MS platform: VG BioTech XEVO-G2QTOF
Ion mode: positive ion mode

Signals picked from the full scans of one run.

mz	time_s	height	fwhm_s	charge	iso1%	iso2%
351.073	61	3.7e2	1	-	-	-
242.137	62	4.8e2	1	-	-	-
206.102	62	4.7e2	1	-	-	-
495.013	62	5.0e2	2	-	-	-
246.065	62	4.9e2	1	-	-	-
275.995	62	7.5e2	3	-	-	-
291.019	62	3.9e2	4	-	-	-
396.043	63	4.3e2	1	-	-	-
263.014	63	8.1e2	1	-	-	-
275.992	63	6.2e2	2	-	-	-
543.143	63	4.2e2	2	-	-	-
307.095	63	3.8e2	2	-	-	-
172.061	63	5.0e2	4	-	-	-
179.045	63	4.1e2	3	-	-	-
322.968	65	7.1e2	1	-	-	-
285.906	65	4.6e2	3	-	-	-
286.915	66	5.5e2	1	-	-	-
263.012	66	3.8e2	3	-	-	-
115.038	66	4.5e2	3	-	-	-
321.954	66	5.1e2	1	-	-	-
205.951	66	1.1e3	4	-	-	-
286.911	66	5.3e2	1	-	-	-
231.969	67	5.0e2	3	-	-	-
335.980	67	5.8e2	1	-	-	-
277.935	67	3.9e2	2	-	-	-
321.962	67	8.5e2	5	-	-	-
148.061	67	5.0e2	2	-	-	-
89.023	67	4.6e2	6	-	-	-
278.973	67	4.3e2	1	-	-	-
189.036	67	5.0e2	2	-	-	-
322.970	68	7.9e2	3	-	-	-
189.041	68	5.5e2	2	-	-	-
141.961	68	5.6e2	1	-	-	-
175.026	68	3.8e2	1	-	-	-
188.092	68	3.7e2	1	-	-	-
286.914	69	4.0e2	1	-	-	-
189.040	69	3.9e2	2	-	-	-
335.977	69	7.8e2	5	-	-	-
160.057	69	4.2e2	1	-	-	-
148.057	69	4.2e2	1	-	-	-
189.043	69	3.8e2	1	-	-	-
128.951	69	4.3e2	2	-	-	-
285.908	69	4.2e2	1	-	-	-
130.966	70	5.2e2	5	-	-	-
263.954	71	5.1e2	1	-	-	-
128.950	72	4.4e2	4	-	-	-
118.086	72	7.0e2	3	-	-	-
174.076	72	6.4e2	3	-	-	-
198.152	72	4.3e2	1	-	-	-
147.028	72	4.2e2	1	-	-	-
393.984	73	7.0e2	1	-	-	-
175.021	73	3.7e2	4	-	-	-
437.971	73	3.7e2	1	-	-	-
263.955	73	5.2e2	3	-	-	-
189.040	73	3.7e2	1	-	-	-
124.039	73	4.8e2	4	-	-	-
230.991	73	4.0e2	1	-	-	-
147.031	73	4.9e2	1	-	-	-
291.953	74	6.4e2	2	-	-	-
256.082	74	5.6e2	1	-	-	-
393.982	74	9.0e2	3	-	-	-
124.041	74	5.5e2	1	-	-	-
437.981	74	4.1e2	1	-	-	-
130.087	74	4.2e2	1	-	-	-
175.024	74	4.6e2	3	-	-	-
263.959	75	5.8e2	1	-	-	-
437.971	75	4.4e2	2	-	-	-
146.115	75	4.8e2	1	-	-	-
146.093	75	4.7e2	1	-	-	-
291.951	75	6.1e2	1	-	-	-
189.042	75	4.2e2	1	-	-	-
133.142	76	4.4e2	0	-	-	-
393.984	77	8.0e2	2	-	-	-
160.059	77	7.0e2	2	-	-	-
393.988	77	7.9e2	2	-	-	-
307.096	77	9.8e2	2	-	-	-
133.142	77	5.0e2	2	-	-	-
335.074	78	4.6e2	3	-	-	-
160.097	78	8.7e2	2	-	-	-
160.062	78	6.4e2	2	-	-	-
128.107	78	9.6e2	2	-	-	-
128.112	78	3.9e2	1	-	-	-
437.977	78	4.4e2	2	-	-	-
130.966	78	5.7e2	6	-	-	-
147.026	79	4.3e2	1	-	-	-
182.084	79	5.4e2	1	-	-	-
393.984	80	9.1e2	2	1	12	-
291.948	80	4.1e2	1	-	-	-
198.151	80	3.8e2	1	-	-	-
291.953	80	7.6e2	2	-	-	-
335.076	80	5.2e2	1	-	-	-
344.134	81	9.4e2	3	-	-	-
162.023	81	3.9e2	1	-	-	-
182.081	82	1.0e3	4	-	-	-
291.950	82	6.3e2	1	-	-	-
335.077	82	4.2e2	2	-	-	-
175.025	83	3.8e2	2	-	-	-
263.959	83	5.3e2	2	-	-	-
335.942	83	4.1e2	3	-	-	-
263.956	84	6.2e2	2	-	-	-
162.022	84	6.2e2	3	-	-	-
291.949	84	5.7e2	1	1	21	-
158.961	84	8.3e2	12	-	-	-
233.061	84	6.5e2	4	-	-	-
130.050	84	5.0e2	1	-	-	-
198.152	84	4.7e2	1	-	-	-
229.155	84	1.2e3	4	-	-	-
251.070	85	4.6e2	2	-	-	-
310.086	85	5.1e2	1	-	-	-
181.050	86	4.7e2	1	-	-	-
198.148	86	9.8e2	6	-	-	-
263.955	86	6.1e2	0	-	-	-
438.977	86	4.5e2	3	-	-	-
181.053	87	3.8e2	1	-	-	-
137.059	87	1.0e3	5	-	-	-
229.152	87	5.7e2	1	-	-	-
154.086	87	5.8e2	4	1	17	-
141.961	87	5.5e2	1	-	-	-
438.986	88	4.3e2	1	-	-	-
335.943	88	4.4e2	4	-	-	-
230.990	89	6.6e2	2	-	-	-
130.024	89	4.1e2	1	-	-	-
438.977	89	8.4e2	2	-	-	-
438.989	89	3.9e2	1	-	-	-
229.154	90	5.4e2	5	-	-	-
175.024	90	7.3e2	5	-	-	-
147.029	90	1.1e3	7	-	-	-
291.952	90	9.9e2	8	1	19	-
438.977	90	6.1e2	1	-	-	-
198.150	91	6.4e2	2	-	-	-
394.990	91	4.0e2	2	1	24	-
438.983	91	6.5e2	1	-	-	-
202.179	92	4.5e2	4	-	-	-
308.093	92	7.3e2	1	-	-	-
198.147	93	6.4e2	2	-	-	-
437.965	93	6.3e2	1	-	-	-
437.988	93	3.8e2	1	-	-	-
393.989	93	9.1e2	1	-	-	-
263.958	94	5.1e2	1	-	-	-
121.064	94	1.0e3	1	-	-	-
188.091	94	4.8e2	6	-	-	-
294.191	96	9.6e2	4	-	-	-
263.954	96	4.8e2	2	-	-	-
344.086	96	4.0e2	3	-	-	-
160.108	97	4.1e2	2	-	-	-
138.091	98	5.8e2	1	-	-	-
186.959	98	3.8e2	1	-	-	-
182.084	99	3.8e2	1	-	-	-
344.093	100	7.5e2	1	-	-	-
130.052	100	6.0e2	1	-	-	-
186.956	100	4.2e2	1	-	-	-
229.155	100	6.1e2	2	-	-	-
344.095	101	5.5e2	2	-	-	-
128.951	102	4.5e2	10	-	-	-
229.158	102	6.1e2	1	-	-	-
201.956	102	3.8e2	1	-	-	-
141.959	103	1.2e3	11	-	-	-
277.065	104	4.4e2	1	-	-	-
130.049	104	8.4e2	7	-	-	-
333.137	105	5.4e2	1	1	24	-
199.154	105	4.5e2	1	-	-	-
277.072	105	6.2e2	1	-	-	-
182.085	105	5.0e2	1	-	-	-
292.024	105	5.5e2	2	-	-	-
202.143	105	5.8e2	4	-	-	-
139.002	106	3.9e2	3	-	-	-
101.024	106	3.8e2	2	-	-	-
136.075	106	5.0e2	4	-	-	-
175.085	107	8.9e2	1	-	-	-
101.022	107	3.7e2	1	-	-	-
165.055	107	1.0e3	2	1	15	-
129.021	107	4.6e2	1	-	-	-
176.091	108	4.1e2	2	-	-	-
242.139	108	9.2e2	2	-	-	-
308.197	108	5.4e2	3	-	-	-
221.089	109	8.7e2	1	-	-	-
163.042	109	4.7e2	1	-	-	-
142.125	109	3.8e2	1	-	-	-
139.094	110	4.8e2	3	-	-	-
130.966	111	7.5e2	15	-	-	-
186.956	111	5.7e2	2	-	-	-
133.105	111	4.5e2	1	-	-	-
167.070	111	6.1e2	3	-	-	-
308.197	112	4.4e2	2	-	-	-
268.106	112	4.0e2	1	-	-	-
146.059	112	5.3e2	3	-	-	-
86.096	113	9.2e2	7	-	-	-
237.087	113	1.0e3	3	-	-	-
352.128	113	5.1e2	1	-	-	-
188.128	113	3.9e2	2	-	-	-
212.091	114	4.8e2	2	-	-	-
251.139	114	4.7e2	2	-	-	-
141.958	114	6.8e2	5	-	-	-
237.087	114	5.1e2	1	-	-	-
128.950	114	5.8e2	11	-	-	-
197.084	114	8.0e2	2	-	-	-
186.075	114	3.8e2	1	-	-	-
152.054	115	5.2e2	2	-	-	-
182.984	115	4.0e2	4	-	-	-
364.231	115	1.1e3	3	-	-	-
200.164	115	4.3e2	3	-	-	-
139.037	115	5.3e2	4	-	-	-
130.966	116	8.8e2	8	-	-	-
186.955	116	5.2e2	3	-	-	-
476.128	116	6.0e2	2	-	-	-
355.097	116	3.8e2	0	-	-	-
346.111	117	6.3e2	3	-	-	-
166.086	117	4.4e2	2	-	-	-
186.959	117	3.9e2	1	-	-	-
139.039	117	4.6e2	3	-	-	-
181.050	118	5.6e2	3	-	-	-
178.086	118	5.5e2	1	1	23	-
259.071	118	4.7e2	1	-	-	-
146.060	118	4.1e2	3	-	-	-
253.128	118	4.6e2	1	-	-	-
258.147	118	4.1e2	1	-	-	-
203.085	118	3.7e2	0	-	-	-
291.085	118	5.9e2	3	-	-	-
186.959	119	4.7e2	1	-	-	-
121.065	119	4.9e2	3	-	-	-
198.082	119	4.8e2	1	-	-	-
165.055	119	5.2e2	4	-	-	-
415.100	119	5.9e2	1	-	-	-
355.098	120	5.2e2	1	-	-	-
259.075	120	6.8e2	3	-	-	-
137.060	120	5.3e2	2	-	-	-
222.095	120	4.0e2	1	-	-	-
186.956	120	4.5e2	4	-	-	-
138.091	120	3.7e2	3	-	-	-
544.245	121	5.3e2	1	-	-	-
123.043	121	4.5e2	2	-	-	-
211.062	121	4.9e2	1	-	-	-
355.102	121	4.8e2	2	-	-	-
352.139	121	1.0e3	3	-	-	-
254.161	121	4.4e2	2	-	-	-
141.959	122	5.5e2	2	-	-	-
241.154	122	4.6e2	1	-	-	-
319.042	122	4.6e2	1	-	-	-
306.099	122	8.5e2	2	1	17	-
480.245	122	1.1e3	3	1	22	-
605.236	123	4.9e2	2	-	-	-
318.039	123	6.3e2	3	-	-	-
221.096	123	4.1e2	1	-	-	-
127.039	123	5.9e2	3	-	-	-
306.094	123	4.2e2	1	-	-	-
582.160	123	4.0e2	2	-	-	-
605.244	124	4.2e2	1	1	36	-
233.984	124	6.0e2	1	-	-	-
166.084	124	4.0e2	5	-	-	-
400.142	124	4.5e2	1	-	-	-
85.028	124	3.7e2	2	-	-	-
145.049	124	7.6e2	2	-	-	-
432.222	124	1.1e3	3	-	-	-
233.981	124	7.5e2	1	-	-	-
229.108	124	6.9e2	1	-	-	-
319.047	124	6.0e2	2	-	-	-
361.184	124	4.2e2	1	-	-	-
169.101	124	4.6e2	1	-	-	-
400.148	125	7.6e2	3	-	-	-
186.958	125	5.1e2	4	-	-	-
361.176	125	4.3e2	1	1	29	-
186.954	125	4.1e2	3	-	-	-
181.048	127	7.1e2	3	-	-	-
164.040	127	6.6e2	2	-	-	-
286.138	127	3.8e2	3	-	-	-
209.043	127	4.0e2	3	-	-	-
281.115	127	4.6e2	3	-	-	-
271.074	127	7.5e2	4	-	-	-
311.131	127	7.1e2	1	-	-	-
182.117	128	8.5e2	2	-	-	-
311.126	128	8.6e2	2	-	-	-
197.046	128	3.9e2	1	-	-	-
293.120	128	8.3e2	1	-	-	-
606.235	128	7.4e2	3	-	-	-
127.070	129	6.6e2	3	-	-	-
151.073	129	4.9e2	1	-	-	-
467.051	129	8.4e2	3	-	-	-
139.039	129	7.2e2	4	-	-	-
467.046	129	6.8e2	1	-	-	-
353.089	130	8.5e2	2	-	-	-
197.048	130	4.0e2	1	-	-	-
798.142	130	3.7e2	1	-	-	-
337.092	130	5.7e2	3	1	17	-
111.043	130	4.2e2	2	-	-	-
121.087	130	4.0e2	2	-	-	-
313.093	130	5.6e2	1	-	-	-
181.047	130	4.6e2	1	-	-	-
413.196	130	4.3e2	1	-	-	-
411.060	130	5.4e2	2	-	-	-
411.076	130	5.5e2	1	-	-	-
426.022	130	4.8e2	1	1	32	-
147.065	130	4.3e2	2	-	-	-
371.098	131	5.5e2	4	-	-	-
458.156	131	4.5e2	2	-	-	-
182.983	131	4.0e2	1	-	-	-
179.035	131	4.0e2	2	-	-	-
458.160	131	4.6e2	1	-	-	-
249.127	131	4.0e2	0	-	-	-
373.114	131	7.1e2	2	-	-	-
259.129	131	6.9e2	2	-	-	-
157.048	131	5.1e2	6	-	-	-
400.147	131	9.3e2	4	1	17	-
467.061	131	3.8e2	1	-	-	-
605.223	132	4.1e2	1	-	-	-
156.100	132	3.9e2	1	-	-	-
426.026	132	4.6e2	1	-	-	-
128.951	132	4.6e2	3	-	-	-
259.129	132	4.7e2	1	-	-	-
157.050	132	4.2e2	1	-	-	-
373.110	132	4.7e2	1	-	-	-
232.097	133	9.0e2	3	1	26	-
235.113	133	5.8e2	2	-	-	-
141.956	133	4.0e2	1	-	-	-
250.129	133	1.1e3	2	-	-	-
147.064	133	3.8e2	4	-	-	-
123.043	134	8.6e2	3	-	-	-
125.065	134	6.1e2	3	-	-	-
411.072	134	4.1e2	1	-	-	-
337.094	134	5.4e2	3	-	-	-
327.106	134	3.9e2	1	-	-	-
373.114	134	7.7e2	2	-	-	-
138.055	135	6.7e2	3	-	-	-
167.069	135	4.2e2	2	-	-	-
181.051	135	6.0e2	2	-	-	-
605.235	135	4.0e2	1	-	-	-
250.129	135	4.0e2	1	-	-	-
129.054	135	4.4e2	1	-	-	-
181.048	135	5.0e2	1	-	-	-
467.050	135	4.8e2	2	-	-	-
234.110	135	6.0e2	1	-	-	-
186.956	136	5.3e2	3	-	-	-
128.950	136	4.6e2	4	-	-	-
373.114	136	4.1e2	1	-	-	-
121.083	136	1.1e3	2	-	-	-
209.091	136	8.0e2	1	-	-	-
149.056	136	4.6e2	1	-	-	-
224.092	136	4.2e2	2	-	-	-
289.078	136	6.5e2	1	1	31	-
131.048	137	6.3e2	1	-	-	-
138.091	137	6.6e2	3	-	-	-
149.060	137	4.9e2	2	-	-	-
121.064	137	1.0e3	3	-	-	-
192.065	137	6.2e2	1	-	-	-
542.223	137	5.5e2	1	-	-	-
181.073	137	4.7e2	0	-	-	-
181.087	137	3.8e2	1	-	-	-
245.092	137	4.6e2	2	-	-	-
135.568	137	4.0e2	2	-	-	-
542.216	138	5.5e2	1	-	-	-
141.958	138	5.1e2	4	-	-	-
186.958	138	4.5e2	0	-	-	-
361.140	138	7.9e2	1	-	-	-
165.055	138	5.4e2	3	-	-	-
198.087	138	6.5e2	2	-	-	-
165.052	138	6.4e2	2	-	-	-
415.101	138	4.7e2	3	-	-	-
361.134	138	6.8e2	1	-	-	-
252.140	139	4.2e2	1	-	-	-
188.038	139	1.1e3	3	1	10	-
158.079	139	4.1e2	1	-	-	-
261.087	139	6.3e2	3	-	-	-
339.156	139	4.3e2	2	-	-	-
245.091	140	5.1e2	2	-	-	-
186.954	140	4.6e2	2	-	-	-
186.957	140	6.2e2	2	-	-	-
182.987	140	3.7e2	1	-	-	-
210.112	140	5.2e2	2	-	-	-
278.606	140	1.2e3	4	2	41	-
483.198	140	3.9e2	1	-	-	-
261.083	140	5.4e2	1	-	-	-
382.181	140	5.7e2	0	-	-	-
261.087	141	4.5e2	2	-	-	-
182.081	141	7.7e2	3	-	-	-
221.091	141	7.5e2	4	-	-	-
182.985	141	4.1e2	2	-	-	-
382.187	141	4.0e2	1	-	-	-
355.150	141	1.0e3	2	1	19	-
227.102	142	6.1e2	3	1	19	-
605.234	142	6.1e2	3	-	-	-
382.184	142	4.3e2	2	-	-	-
483.197	142	7.6e2	2	1	30	-
359.088	142	5.4e2	3	-	-	-
186.953	142	5.0e2	1	-	-	-
186.956	142	5.4e2	2	-	-	-
355.155	143	7.2e2	1	-	-	-
158.116	143	6.5e2	2	-	-	-
320.171	143	5.0e2	2	-	-	-
355.142	143	5.1e2	1	-	-	-
128.951	143	5.7e2	2	-	-	-
385.108	143	5.1e2	1	-	-	-
110.020	143	4.8e2	2	-	-	-
139.038	143	4.3e2	2	-	-	-
169.050	143	3.7e2	2	-	-	-
355.149	143	4.7e2	1	-	-	-
605.227	144	4.9e2	1	-	-	-
385.116	144	4.3e2	1	1	14	-
130.966	144	8.5e2	7	-	-	-
278.600	144	4.1e2	1	-	-	-
171.065	144	5.4e2	2	-	-	-
307.088	144	4.2e2	1	-	-	-
